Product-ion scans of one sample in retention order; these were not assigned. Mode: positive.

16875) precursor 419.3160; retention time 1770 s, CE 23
350.8913 951
321.7297 857
273.0432 999
272.3265 763
261.1216 710
101.0859 761
88.9779 904
82.9449 805

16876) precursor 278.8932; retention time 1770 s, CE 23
203.0710 514
202.0656 999
130.1728 604
83.1033 595

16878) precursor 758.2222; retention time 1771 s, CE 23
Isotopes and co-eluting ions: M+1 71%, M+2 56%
503.1072 585
429.0893 595
415.0370 359
359.0290 384
355.0700 453
299.0615 999
281.0509 296
239.0943 255
221.0845 137
149.0450 105

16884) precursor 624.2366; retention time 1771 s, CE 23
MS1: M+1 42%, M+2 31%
455.8660 758
277.2639 700
244.8529 849
239.0946 999

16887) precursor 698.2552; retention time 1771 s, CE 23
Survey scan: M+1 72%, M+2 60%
682.5844 999
517.6929 909
210.8595 834
99.9769 857

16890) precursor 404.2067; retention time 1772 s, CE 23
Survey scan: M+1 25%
372.9522 857
328.1842 812
299.2340 783
295.0300 939
291.0260 785
271.2926 999
104.0323 930
86.9731 781
77.0216 869
57.0106 841

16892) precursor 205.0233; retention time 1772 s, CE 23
205.0228 999
202.0656 237
191.0111 141
88.9780 152
86.0686 117
84.9356 107
46.0472 115

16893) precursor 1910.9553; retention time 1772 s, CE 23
1758.5090 968
1347.1167 838
1044.0737 999
800.9598 938
432.1064 880
393.5125 831
348.4235 826
251.7210 879
225.4850 868
193.0071 821

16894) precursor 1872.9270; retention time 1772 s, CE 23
1318.0021 999
429.1671 790
348.9922 879
342.3457 882
260.7245 819
251.7242 862
251.3290 829
203.0712 943
176.9613 875

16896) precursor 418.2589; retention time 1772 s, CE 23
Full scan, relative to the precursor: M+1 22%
177.4820 664
124.7362 629
91.9665 581
88.9782 999
87.2748 625
86.7520 594
81.3001 599
80.6946 632
64.6038 576
63.9449 589

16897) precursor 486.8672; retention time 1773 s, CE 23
465.0991 999
461.4931 823
329.3804 819
245.7473 777
57.0853 786
55.9998 696
51.9561 833

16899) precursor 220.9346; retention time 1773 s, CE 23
142.2379 233
122.2109 249
112.4197 220
111.1882 224
92.2620 235
90.9767 999
65.3776 205
62.6596 206
58.6303 204

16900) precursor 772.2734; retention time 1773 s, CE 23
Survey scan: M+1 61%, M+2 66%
752.8813 563
385.2219 623
370.9209 567
244.2740 502
202.0888 999
120.8877 477
108.0214 521
107.9667 691

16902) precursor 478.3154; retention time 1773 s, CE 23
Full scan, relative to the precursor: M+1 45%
333.3737 955
159.1535 999
157.8716 905
147.1233 821

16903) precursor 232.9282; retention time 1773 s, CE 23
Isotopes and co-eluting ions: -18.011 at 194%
193.8941 999

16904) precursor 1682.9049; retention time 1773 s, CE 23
862.2744 999
738.8984 977
636.0643 881
367.7162 814
352.0923 821
295.5221 853
221.1336 797
180.5057 794
177.4941 916
171.7637 924

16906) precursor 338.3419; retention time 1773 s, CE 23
338.3409 999
259.8164 360
240.2133 361
212.8751 321
202.0658 918
163.2073 407
111.0351 369
107.8684 326

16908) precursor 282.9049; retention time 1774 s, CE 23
270.8662 999
102.9893 871
88.9781 853
78.0652 848

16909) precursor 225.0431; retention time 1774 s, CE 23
225.0428 999
76.9171 226

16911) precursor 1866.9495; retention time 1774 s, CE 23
1366.0636 539
1357.2018 612
1332.3311 579
1320.3553 513
1180.7677 488
730.1523 530
689.6733 579
456.4034 534
304.2177 502
202.0655 999

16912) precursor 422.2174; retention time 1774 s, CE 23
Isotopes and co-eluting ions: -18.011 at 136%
325.0360 175
203.0849 999
147.9355 170
75.0357 165
63.0479 166
61.0768 168

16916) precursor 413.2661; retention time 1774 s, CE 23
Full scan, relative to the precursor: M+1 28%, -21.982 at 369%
413.2661 999
360.4221 251
344.0691 210
204.8542 240
98.0545 205

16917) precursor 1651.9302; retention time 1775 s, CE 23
970.7021 987
887.2881 962
803.6635 999
626.9506 960
540.4571 844
501.3300 950
451.9068 856
316.3431 917
230.4389 865

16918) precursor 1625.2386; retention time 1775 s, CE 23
1561.6482 880
634.8508 970
508.8616 901
329.3559 999
252.3750 815
245.6501 737
173.4659 939

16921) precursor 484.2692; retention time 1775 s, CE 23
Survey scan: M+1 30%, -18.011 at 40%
484.2749 999
476.0659 772
380.6899 800
272.8382 915
118.8736 841
76.9081 737

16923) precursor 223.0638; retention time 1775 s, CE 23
223.0636 999
194.0764 124
135.9371 109
133.1741 105
91.9597 133

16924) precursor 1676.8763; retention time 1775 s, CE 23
1400.5520 628
935.2853 665
905.1642 604
674.7719 697
672.8917 641
275.7423 571
202.0887 999

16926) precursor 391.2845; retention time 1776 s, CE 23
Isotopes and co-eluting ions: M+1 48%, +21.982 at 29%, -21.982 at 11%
350.7937 866
256.1703 943
116.8385 999
102.9480 952
73.9705 909

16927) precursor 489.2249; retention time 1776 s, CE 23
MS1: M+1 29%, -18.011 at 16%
489.2251 999
418.9945 82
400.9850 73
336.9441 66
297.8535 63
283.9488 70
92.0491 63

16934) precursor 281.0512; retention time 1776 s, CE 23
281.0508 999
231.0554 458
223.8092 431
193.9674 441
190.1880 447

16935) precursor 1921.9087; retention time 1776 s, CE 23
1662.1024 837
1148.0029 877
719.9229 999
623.9348 914
588.2979 756
313.3371 758
208.3993 821
200.5719 998

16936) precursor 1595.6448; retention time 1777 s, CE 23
901.8959 999
846.2725 785
779.8928 814
775.0262 836
442.7918 816
385.6755 680
341.4696 688
180.1232 811
165.4333 732

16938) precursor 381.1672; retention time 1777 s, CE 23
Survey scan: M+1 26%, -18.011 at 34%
381.1671 999
342.9562 55
295.7415 56
273.8696 65
213.9043 57
52.9861 63

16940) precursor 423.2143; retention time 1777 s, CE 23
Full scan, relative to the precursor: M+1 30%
423.2134 999
396.0437 77
294.8656 80
266.7907 73
184.9206 75
144.0991 68
85.0161 66
55.9810 66

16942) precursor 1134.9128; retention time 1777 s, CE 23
1099.4803 974
503.4453 999
414.3370 931
197.0845 956

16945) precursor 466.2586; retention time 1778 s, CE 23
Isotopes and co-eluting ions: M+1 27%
442.2373 833
391.9534 999
247.2254 861
193.7742 828
78.9429 796

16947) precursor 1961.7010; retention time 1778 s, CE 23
1398.3361 587
897.2875 646
880.7861 549
617.4932 557
616.9462 562
253.4823 624
239.5365 588
203.9290 639
202.0889 999
165.9846 595

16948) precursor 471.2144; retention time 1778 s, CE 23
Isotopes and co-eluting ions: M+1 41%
471.2136 999
159.3545 240
148.3988 252
80.1099 242

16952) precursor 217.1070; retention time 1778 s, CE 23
217.1063 999
155.0706 509
153.0132 266
110.9692 302
62.9749 328

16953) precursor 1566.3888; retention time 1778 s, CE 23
529.0209 609
356.9318 710
264.8006 542
202.0889 999
197.3298 664
176.2767 555
153.0930 619

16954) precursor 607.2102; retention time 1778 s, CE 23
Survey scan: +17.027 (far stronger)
474.0317 579
338.2501 567
238.1329 543
202.0656 999
149.1452 543
119.8819 620

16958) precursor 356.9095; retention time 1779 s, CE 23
300.8349 940
299.8892 810
287.0068 999
243.7975 761
220.9336 813
83.0476 746
57.0028 792

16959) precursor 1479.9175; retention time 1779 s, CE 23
856.5993 865
792.7410 855
504.3223 788
295.2747 769
264.7077 790
206.7678 999
151.0887 794

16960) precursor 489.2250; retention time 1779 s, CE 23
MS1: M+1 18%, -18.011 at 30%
229.7708 999
159.9081 822
157.0879 984
71.0821 896
64.9654 866

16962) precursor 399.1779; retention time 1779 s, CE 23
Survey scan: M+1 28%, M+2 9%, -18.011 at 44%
399.1778 999
253.2837 28
144.8697 22
88.9782 22
60.0626 25
53.0746 25

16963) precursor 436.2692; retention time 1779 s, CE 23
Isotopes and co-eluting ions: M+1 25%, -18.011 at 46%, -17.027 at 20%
111.2037 932
107.9703 999
102.7088 856
78.1854 913

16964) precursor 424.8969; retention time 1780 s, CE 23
291.1902 492
267.8087 467
202.0890 999
122.8676 540
70.9577 509

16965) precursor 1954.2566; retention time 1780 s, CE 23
1145.1547 999
866.8893 741
783.3862 865
589.6012 928
376.4423 826
364.0153 709
227.5581 713
174.9987 733

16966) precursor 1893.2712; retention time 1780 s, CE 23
1486.8015 803
1388.7622 857
794.4856 999
256.3651 722
250.3273 746
153.7299 855

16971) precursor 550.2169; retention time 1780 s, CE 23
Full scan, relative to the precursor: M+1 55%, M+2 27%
469.7324 200
277.8650 176
203.0851 999
119.0008 209
91.0187 179
84.0239 181

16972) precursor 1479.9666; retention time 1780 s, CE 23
461.0718 896
350.2574 965
317.8848 999
238.9659 752

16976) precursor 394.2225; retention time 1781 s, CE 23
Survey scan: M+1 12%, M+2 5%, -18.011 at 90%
344.7471 830
152.9866 999
81.9940 799
63.0172 815
52.0646 887

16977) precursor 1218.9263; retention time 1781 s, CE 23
882.7219 953
817.2833 999
349.9945 829
313.0881 820
218.0897 847
167.0265 739
147.0975 780

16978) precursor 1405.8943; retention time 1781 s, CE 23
798.3783 853
524.3845 839
293.2951 999
252.9997 718
171.0320 836

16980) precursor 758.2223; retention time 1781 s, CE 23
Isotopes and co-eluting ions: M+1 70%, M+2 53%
503.1068 535
429.0887 539
415.0361 354
359.0284 236
355.0706 346
299.0616 999
281.0514 257
239.0958 153
225.0436 95
221.0850 91

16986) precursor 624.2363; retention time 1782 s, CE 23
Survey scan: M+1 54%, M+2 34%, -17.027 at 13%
597.5425 715
531.0779 539
504.8318 703
398.1574 557
352.9108 584
248.7763 615
202.0656 999
141.0484 559
94.9559 562

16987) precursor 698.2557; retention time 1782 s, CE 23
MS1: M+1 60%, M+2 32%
688.3230 405
522.4598 503
430.6892 426
369.1209 870
308.1266 567
295.1050 857
277.7125 403
239.0950 648
221.0843 999
211.0154 395

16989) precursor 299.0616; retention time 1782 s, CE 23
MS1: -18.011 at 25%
299.0624 926
256.9827 999
237.1565 693
225.1276 721

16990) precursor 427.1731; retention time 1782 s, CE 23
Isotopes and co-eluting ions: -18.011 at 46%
427.1722 999
283.5629 162
241.5534 163
154.7241 145
145.8422 176
136.5366 153
69.5397 164
56.4664 141

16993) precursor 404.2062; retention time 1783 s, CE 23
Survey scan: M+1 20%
304.2731 823
301.8652 842
273.4301 939
182.5512 918
173.9397 999
135.6947 803
70.5514 786

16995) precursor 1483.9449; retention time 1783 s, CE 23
1258.9116 667
853.9901 672
468.1099 543
347.4135 580
320.8971 595
202.0890 999
202.0659 898
184.1608 555

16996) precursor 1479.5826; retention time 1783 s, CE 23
949.8504 999
779.0942 814
452.7735 840
213.8875 899

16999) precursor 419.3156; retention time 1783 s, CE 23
293.8036 922
219.7778 933
133.0717 947
128.9683 976
121.0865 954
69.9666 999

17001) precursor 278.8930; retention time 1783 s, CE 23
259.1648 482
202.0655 999
149.0726 647
132.1586 464
74.9482 553
65.9362 501

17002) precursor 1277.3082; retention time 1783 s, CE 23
919.8122 999
786.4290 793
742.1959 855
708.4630 805
704.4954 727
572.9328 938
439.0232 881
252.9576 926

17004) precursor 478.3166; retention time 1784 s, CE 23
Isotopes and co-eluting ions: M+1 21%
337.6717 878
327.3744 861
320.3742 861
242.3002 994
175.8963 891
142.0850 892
111.1496 999

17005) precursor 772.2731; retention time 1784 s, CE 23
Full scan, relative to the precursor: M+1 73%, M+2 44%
691.1270 553
295.1034 761
270.9967 485
241.9325 501
202.0657 999
133.0321 451
110.8563 528
109.1307 570

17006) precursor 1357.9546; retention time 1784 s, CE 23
1043.7338 929
732.8735 864
652.1699 863
216.3403 938
188.3836 827
172.6407 999
159.2772 774
158.6352 918

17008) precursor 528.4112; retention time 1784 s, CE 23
317.6720 785
243.7266 690
199.9447 999
197.9340 648
197.8816 785
100.9158 656
100.1121 820

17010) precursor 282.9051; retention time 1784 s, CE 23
258.7139 953
136.0220 917
132.8831 880
98.0686 833
94.0500 999
50.0443 942

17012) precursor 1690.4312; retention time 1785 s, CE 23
1433.4950 631
1433.2543 736
928.2905 553
590.7078 664
572.2227 539
527.3719 562
473.6425 544
455.9489 565
320.5816 610
202.0656 999

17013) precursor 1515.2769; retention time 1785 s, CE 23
1215.2903 821
1039.6895 972
648.5151 833
447.6013 757
379.9220 999
296.5417 865
263.4520 758
157.7224 714
154.8585 873

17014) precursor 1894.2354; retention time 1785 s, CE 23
1743.0435 999
1118.2841 971
925.1740 880
319.0763 683
243.4345 691
172.4651 677
162.9852 737

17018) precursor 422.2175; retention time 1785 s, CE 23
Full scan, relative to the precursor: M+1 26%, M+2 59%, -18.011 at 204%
297.8718 924
268.3359 999
109.8513 996
55.9466 873
53.9582 925
50.9062 888

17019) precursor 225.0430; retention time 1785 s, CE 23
225.0434 999
94.9838 295

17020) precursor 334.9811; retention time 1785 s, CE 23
205.0235 260
203.0853 999
88.9783 153
81.9562 141
76.9830 124

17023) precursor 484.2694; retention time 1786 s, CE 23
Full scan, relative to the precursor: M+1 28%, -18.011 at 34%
484.2750 999
293.9661 294
239.1689 297
199.8660 314
79.0062 287

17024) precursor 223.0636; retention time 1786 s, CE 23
223.0635 999
207.0327 164
97.8969 142

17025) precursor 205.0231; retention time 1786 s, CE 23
205.0232 999
106.9860 82
88.9780 146
87.0795 95

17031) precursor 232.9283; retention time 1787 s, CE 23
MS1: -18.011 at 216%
188.0237 810
137.5600 983
128.3622 999
85.7311 778
79.8572 868
57.3157 855
57.2867 814

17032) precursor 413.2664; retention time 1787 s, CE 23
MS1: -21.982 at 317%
413.2661 999
409.1790 163
272.2971 169
177.1406 178
176.0642 166
140.0255 175
89.1108 169
51.9226 202

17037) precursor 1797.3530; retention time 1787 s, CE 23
1747.5205 999
1728.2472 932
645.0881 952
435.8965 663
162.7781 667

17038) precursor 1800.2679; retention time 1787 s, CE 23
1538.9031 926
1093.5404 965
973.6995 999
850.7712 837
587.6732 859
449.5220 939
384.2739 912
293.6844 811
182.4266 804
165.3915 805

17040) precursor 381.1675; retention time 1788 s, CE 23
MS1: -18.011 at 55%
381.1669 999
283.1744 63
246.7241 53
202.2359 53
95.1112 55
82.9835 55
72.9165 59

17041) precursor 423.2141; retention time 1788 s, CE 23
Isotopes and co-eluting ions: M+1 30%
423.2141 999
415.6855 71
402.4303 62
376.8178 62
293.7827 72
118.9255 68
70.9566 67
62.0793 69

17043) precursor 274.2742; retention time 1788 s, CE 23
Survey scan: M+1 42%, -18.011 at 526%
274.2742 999
214.8314 72
203.9788 71
202.0656 138
158.1109 74
123.8286 82

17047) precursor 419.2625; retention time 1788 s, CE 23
389.7409 851
370.3537 999
350.8922 901
135.0275 816
134.9491 736

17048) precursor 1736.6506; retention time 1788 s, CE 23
1191.0676 598
994.6042 588
645.9557 511
636.0775 533
583.2098 563
528.5615 537
312.4050 550
202.0890 999

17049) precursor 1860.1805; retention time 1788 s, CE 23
1434.9216 862
1137.3883 999
1106.4915 823
779.1576 831
685.5332 859
388.7537 825
315.9848 826
287.4608 820
244.4001 924
157.8904 826

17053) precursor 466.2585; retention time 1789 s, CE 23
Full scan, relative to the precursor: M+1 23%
338.3559 912
147.7986 998
118.6150 905
114.2399 851
78.4779 989
76.6926 946
65.1263 999
54.4282 892
51.7367 829
51.4296 860

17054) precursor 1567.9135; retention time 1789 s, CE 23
1522.1613 190
1118.6107 222
1100.2035 187
929.5720 214
894.2188 235
464.3350 192
365.2492 172
203.0852 999
183.0984 168
165.2233 183

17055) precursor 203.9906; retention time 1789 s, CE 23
203.9906 999
123.0681 101

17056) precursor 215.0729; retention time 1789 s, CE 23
215.0720 971
204.9334 924
202.0658 729
186.9225 999
167.9102 384
102.0563 350
93.8770 365
84.9597 505

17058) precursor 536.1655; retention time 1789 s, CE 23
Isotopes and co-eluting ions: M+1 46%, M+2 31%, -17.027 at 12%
536.1716 396
521.1099 309
503.1084 583
415.0395 598
299.0620 999
284.2991 296
281.0508 379
91.0192 252
86.9074 305
61.0934 289

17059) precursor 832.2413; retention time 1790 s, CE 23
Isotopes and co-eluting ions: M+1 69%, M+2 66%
732.6027 79
575.3176 80
429.0892 122
359.0298 132
355.0697 999
299.0627 252
281.0512 101
239.0955 208
221.0854 89
202.0658 130

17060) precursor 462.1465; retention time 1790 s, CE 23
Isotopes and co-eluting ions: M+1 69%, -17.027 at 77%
423.1847 999
280.9896 921
128.8860 974
96.8800 943
81.9200 932

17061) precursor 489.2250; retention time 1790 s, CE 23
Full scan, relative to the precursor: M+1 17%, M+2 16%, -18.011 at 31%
489.2250 999
422.9294 77
349.1468 72
342.9859 80
174.8340 84

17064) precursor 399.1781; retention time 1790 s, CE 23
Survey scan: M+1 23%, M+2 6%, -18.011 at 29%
399.1775 999
249.5183 23
175.6258 23
156.7952 22
148.3286 24
102.8558 21
92.8549 25
74.2268 26
60.6980 21
54.9856 23

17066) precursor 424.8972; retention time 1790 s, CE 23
388.0982 872
358.3058 999
60.0841 898

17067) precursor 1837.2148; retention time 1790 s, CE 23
1413.7629 684
1354.7742 619
1323.5607 880
848.6319 721
538.9968 861
482.2716 690
337.4408 708
249.4916 692
215.6542 675
202.0889 999

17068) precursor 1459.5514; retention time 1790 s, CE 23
724.3535 853
695.9208 770
655.8022 791
637.8627 726
499.5691 726
410.9605 836
329.1143 650
321.8584 665
202.0888 999

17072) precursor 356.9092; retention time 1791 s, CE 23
291.8419 762
287.0053 999
246.2127 730
245.1148 701
227.9214 855
174.0811 932
86.9751 771
67.8931 699

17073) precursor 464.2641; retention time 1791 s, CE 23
406.7942 663
317.6988 694
202.0657 999
193.8471 805
95.9004 682
80.0454 697

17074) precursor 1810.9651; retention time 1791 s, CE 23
1531.0958 999
1328.0540 902
1144.3184 833
1141.2739 791
261.4963 747
209.4718 943
161.2925 784
154.1282 765
152.3948 812

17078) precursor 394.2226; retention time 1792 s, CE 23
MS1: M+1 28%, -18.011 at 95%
245.1085 719
183.1106 617
160.1620 672
102.9858 769
88.9782 999

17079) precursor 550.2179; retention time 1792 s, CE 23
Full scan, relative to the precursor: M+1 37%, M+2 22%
542.6446 591
413.6098 771
347.4412 731
287.8200 651
202.0656 999
141.4479 684
130.5936 610
118.1786 647
69.2097 630
58.5273 659

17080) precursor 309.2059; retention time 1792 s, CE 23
301.4571 627
292.3238 534
283.4458 524
202.0657 999
110.7933 512
95.1669 521
79.4600 528
79.3356 493
61.3305 537
60.0951 602

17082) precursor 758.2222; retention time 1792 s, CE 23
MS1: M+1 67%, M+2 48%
503.1068 645
429.0887 661
415.0371 460
359.0285 371
355.0698 429
299.0616 999
281.0507 369
239.0949 233
221.0846 129
149.0451 135

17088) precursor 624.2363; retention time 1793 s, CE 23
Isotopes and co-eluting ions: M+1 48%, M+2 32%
252.9277 918
234.9209 999
191.2344 804
158.8666 781
155.1849 972
146.8481 792
85.0759 800

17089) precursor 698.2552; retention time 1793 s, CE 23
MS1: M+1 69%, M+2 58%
683.1275 446
408.9174 540
406.8204 496
369.1222 999
326.2616 490
295.1035 810
239.0955 777
227.7885 435
138.1053 443
85.0845 496

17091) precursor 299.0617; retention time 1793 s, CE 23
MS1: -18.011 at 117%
299.0622 999
281.0509 660
225.1281 767
142.9070 542
112.0067 586
105.0184 614

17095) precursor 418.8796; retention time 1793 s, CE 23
225.0141 999
177.8250 828
175.9901 921
139.0085 925
85.9809 827

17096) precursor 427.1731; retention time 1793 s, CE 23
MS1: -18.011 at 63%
427.1729 999
401.8460 178
202.0890 359
120.9923 186
99.8842 202
83.9429 180
69.0202 175

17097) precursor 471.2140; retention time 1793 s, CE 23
471.2137 999
340.4188 245
152.0532 243
119.9733 295
73.9794 278
50.9538 228

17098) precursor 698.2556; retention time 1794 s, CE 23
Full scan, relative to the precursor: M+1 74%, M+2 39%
344.7747 761
295.1010 852
255.0753 766
187.0608 793
178.9406 740
178.7884 798
178.1171 688
147.9177 999

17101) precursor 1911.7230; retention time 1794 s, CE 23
758.7342 952
750.0250 978
593.0649 861
392.0948 974
341.3707 835
332.2429 999
294.8273 844

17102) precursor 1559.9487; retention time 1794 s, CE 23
1330.2931 521
872.4959 497
385.5386 556
313.6181 475
297.1819 479
265.5850 558
252.0265 518
207.0784 497
202.0889 999

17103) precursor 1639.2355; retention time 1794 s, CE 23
593.1169 949
340.6979 884
212.3432 871
182.0639 999
165.5741 919

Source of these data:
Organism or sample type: Homo sapiens
MS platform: Thermo Orbitrap Exploris 240
Study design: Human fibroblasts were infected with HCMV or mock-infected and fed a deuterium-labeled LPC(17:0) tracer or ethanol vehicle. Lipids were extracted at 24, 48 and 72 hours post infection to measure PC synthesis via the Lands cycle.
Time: 72 hours post infection
Treatment: mock infection
Material: cultured fibroblast cells
Strain: HFF-hTERT fibroblasts
Sample: infection status: Uninfected
Data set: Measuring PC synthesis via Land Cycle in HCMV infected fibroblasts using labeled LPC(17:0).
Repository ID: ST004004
